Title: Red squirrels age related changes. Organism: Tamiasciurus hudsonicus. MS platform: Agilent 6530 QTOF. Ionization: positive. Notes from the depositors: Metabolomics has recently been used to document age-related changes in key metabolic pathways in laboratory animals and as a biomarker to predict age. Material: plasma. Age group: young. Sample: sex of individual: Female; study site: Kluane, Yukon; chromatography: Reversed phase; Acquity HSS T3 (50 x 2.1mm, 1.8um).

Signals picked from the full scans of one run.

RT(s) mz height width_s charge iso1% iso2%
1378 339.286 9.4e3 4 - - -
1378 367.219 6.7e3 4 - - -
1378 337.184 6.1e3 4 - - -
1378 578.411 5.6e3 7 1 42 -
1378 384.205 5.6e3 4 - - -
1378 368.207 5.3e3 4 - - -
1378 841.557 5.2e3 7 - - -
1378 181.623 3.9e3 3 - - -
1378 601.516 3.7e3 42 - - -
1378 706.491 3.5e3 5 - - -
1378 931.729 3.3e3 3 - - -
1378 410.216 3.1e3 3 - - -
1378 57.070 2.8e3 4 - - -
1378 561.390 2.7e3 7 - - -
1378 782.543 2.7e3 6 - - -
1378 871.021 2.4e3 16 - - -
1378 717.463 2.3e3 2 - - -
1378 643.426 2.3e3 3 - - -
1378 770.494 2.2e3 5 - - -
1378 869.026 2.2e3 10 - - -
1378 672.425 2.2e3 4 - - -
1378 889.022 2.1e3 9 - - -
1378 471.365 8.5e3 3 - - -
1378 427.337 7.8e3 3 - - -
1378 515.392 7.2e3 2 - - -
1378 559.416 6.7e3 3 - - -
1378 383.313 6.2e3 3 - - -
1378 809.548 5.9e3 4 - - -
1378 740.460 3.7e3 4 - - -
1378 616.403 3.5e3 3 - - -
1378 877.015 2.6e3 10 - - -
1378 650.448 2.2e3 3 - - -
1379 423.265 8.5e3 4 - - -
1379 774.527 6.7e3 5 1 53 -
1379 574.385 4.7e3 3 - - -
1379 879.999 3.2e3 6 - - -
1379 825.539 3.2e3 16 - - -
1379 853.031 2.2e3 11 - - -
1379 552.403 7.9e3 3 - - -
1379 823.556 6.2e3 6 - - -
1379 887.547 5.5e3 9 - - -
1379 182.967 5.2e3 10 - - -
1379 824.546 4.8e3 11 - - -
1379 425.751 4.6e3 7 2 51 -
1379 349.274 4.4e3 6 - - -
1379 457.280 3.6e3 3 - - -
1379 881.011 3.2e3 5 1 78 -
1380 704.483 7.1e3 7 1 43 -
1380 701.540 2.8e3 7 - - -
1380 802.540 2.8e3 7 - - -
1380 784.515 2.5e3 3 - - -
1380 431.744 2.5e3 4 - - -
1380 932.747 2.3e3 4 - - -
1380 762.504 2.3e3 3 - - -
1380 716.481 6.6e3 4 1 47 -
1380 877.712 4.5e3 12 - - -
1380 449.772 4.4e3 6 - - -
1380 450.772 2.8e3 8 - - -
1380 932.765 2.8e3 4 - - -
1380 395.226 2.7e3 3 - - -
1380 463.759 2.5e3 6 - - -
1380 956.539 2.3e3 8 1 67 -
1381 883.556 1.2e4 17 - - -
1381 850.568 1.1e4 2 - - -
1381 861.581 8.0e3 8 - - -
1381 738.470 6.1e3 4 1 47 -
1381 714.470 6.0e3 5 1 52 -
1381 682.416 3.9e3 3 - - -
1381 444.762 3.8e3 9 - - -
1381 922.551 3.8e3 14 - - -
1381 954.546 2.5e3 10 - - -
1381 691.502 2.3e3 4 - - -
1381 435.760 1.1e4 6 2 48 -
1381 660.427 6.1e3 3 - - -
1381 533.379 3.3e3 3 - - -
1381 458.764 2.9e3 8 - - -
1381 855.009 2.5e3 5 - - -
1381 571.389 2.1e3 3 - - -
1382 819.573 3.9e3 7 - - -
1382 445.756 2.9e3 3 - - -
1382 465.283 2.2e3 3 - - -
1382 511.350 2.2e3 3 - - -
1382 537.314 1.0e4 3 1 40 -
1382 863.576 4.2e3 4 - - -
1382 916.559 3.2e3 3 - - -
1382 672.435 2.9e3 4 - - -
1382 441.302 2.4e3 5 - - -
1382 146.957 2.2e3 13 - - -
1383 871.545 9.0e3 7 - - -
1383 423.745 8.9e3 4 2 50 -
1383 448.769 4.7e3 10 - - -
1383 424.744 4.3e3 7 - - -
1383 650.427 3.5e3 3 2 67 -
1383 417.763 2.8e3 4 - - -
1383 831.033 2.6e3 3 - - -
1383 411.233 2.5e3 5 - - -
1383 860.025 2.4e3 9 - - -
1383 866.596 8.9e3 9 - - -
1383 750.473 8.4e3 4 1 42 -
1383 728.486 7.4e3 3 1 54 69
1383 849.565 5.1e3 9 - - -
1383 409.241 5.1e3 4 - - -
1383 369.159 4.9e3 4 - - -
1383 708.481 4.8e3 3 - - -
1383 809.541 4.7e3 4 2 62 -
1383 772.530 4.7e3 4 1 54 -
1383 628.409 4.2e3 3 - - -
1383 309.211 2.7e3 5 - - -
1383 454.323 2.6e3 3 - - -
1383 431.344 2.3e3 3 - - -
1383 371.154 2.1e3 5 - - -
1384 584.379 7.2e3 3 2 57 -
1384 606.399 5.1e3 3 2 58 -
1384 794.523 3.6e3 3 - - -
1384 581.904 2.9e3 3 - - -
1384 560.393 2.7e3 2 - - -
1384 874.026 2.3e3 12 - - -
1384 540.359 6.6e3 3 2 57 -
1384 562.370 6.1e3 3 2 68 -
1384 537.876 3.7e3 2 - - -
1384 336.327 3.7e3 2 - - -
1384 852.030 2.7e3 11 - - -
1384 809.026 2.6e3 4 - - -
1384 818.008 2.3e3 5 - - -
1384 843.026 2.1e3 15 - - -
1385 876.588 1.2e4 5 - - -
1385 518.348 6.6e3 4 2 56 -
1385 453.771 3.2e3 9 - - -
1385 515.864 3.2e3 2 - - -
1385 496.831 3.2e3 2 - - -
1385 752.484 2.9e3 7 - - -
1385 856.031 2.6e3 10 - - -
1385 445.766 2.2e3 7 - - -
1385 830.018 2.2e3 5 - - -
1385 496.336 6.2e3 3 - - -
1385 474.319 5.0e3 3 - - -
1385 435.252 3.1e3 8 - - -
1385 851.025 3.0e3 11 - - -
1385 873.014 2.9e3 17 - - -
1385 438.763 2.4e3 9 - - -
1385 946.542 2.3e3 8 - - -
1385 858.030 2.2e3 3 - - -
1386 456.764 7.2e3 19 2 62 -
1386 367.145 6.1e3 6 1 23 -
1386 457.765 4.0e3 26 - - -
1386 437.267 3.8e3 8 - - -
1386 452.302 3.7e3 3 - - -
1386 517.366 3.5e3 3 - - -
1386 452.789 3.2e3 4 - - -
1386 940.543 2.5e3 12 - - -
1386 808.017 2.3e3 3 - - -
1386 882.011 2.2e3 8 - - -
1386 435.753 7.1e3 5 - - -
1386 416.757 4.7e3 7 - - -
1386 794.547 3.2e3 4 - - -
1386 421.746 3.1e3 7 2 74 -
1386 920.539 2.9e3 8 - - -
1386 430.287 2.8e3 3 - - -
1386 915.545 2.7e3 6 - - -
1387 379.292 4.4e3 3 - - -
1387 749.539 3.2e3 3 - - -
1387 901.541 2.8e3 3 - - -
1387 855.026 2.7e3 6 - - -
1387 876.008 2.5e3 10 - - -
1387 865.036 2.5e3 10 1 74 -
1387 461.765 2.1e3 7 - - -
1387 919.526 2.1e3 10 - - -
1387 776.548 5.1e3 7 - - -
1387 661.488 3.7e3 3 - - -
1387 705.511 3.4e3 3 - - -
1387 835.032 2.2e3 7 1 80 -
1388 437.758 5.4e3 7 - - -
1388 617.460 4.4e3 2 - - -
1388 914.555 3.8e3 4 - - -
1388 436.254 3.4e3 5 - - -
1388 144.970 2.8e3 7 - - -
1388 438.758 2.8e3 5 - - -
1388 368.340 7.5e3 6 - - -
1388 780.544 5.6e3 6 1 59 -
1388 803.550 4.7e3 2 - - -
1388 863.559 4.7e3 6 - - -
1388 504.347 4.5e3 8 1 47 -
1388 573.434 4.4e3 3 - - -
1388 429.280 4.3e3 3 - - -
1388 529.408 3.9e3 3 - - -
1388 436.341 3.6e3 3 - - -
1388 760.560 2.8e3 7 1 53 -
1388 149.023 2.3e3 2 - - -
1389 418.756 4.2e3 4 1 45 -
1389 570.391 2.9e3 3 - - -
1389 401.341 2.7e3 8 - - -
1389 801.548 2.5e3 12 - - -
1389 147.065 4.1e3 3 - - -
1389 71.086 3.6e3 4 - - -
1389 613.388 2.8e3 5 - - -
1389 246.162 2.8e3 2 - - -
1389 611.906 2.7e3 3 - - -
1389 377.324 2.7e3 3 - - -
1389 397.325 2.3e3 3 - - -
1390 259.190 1.2e4 3 - - -
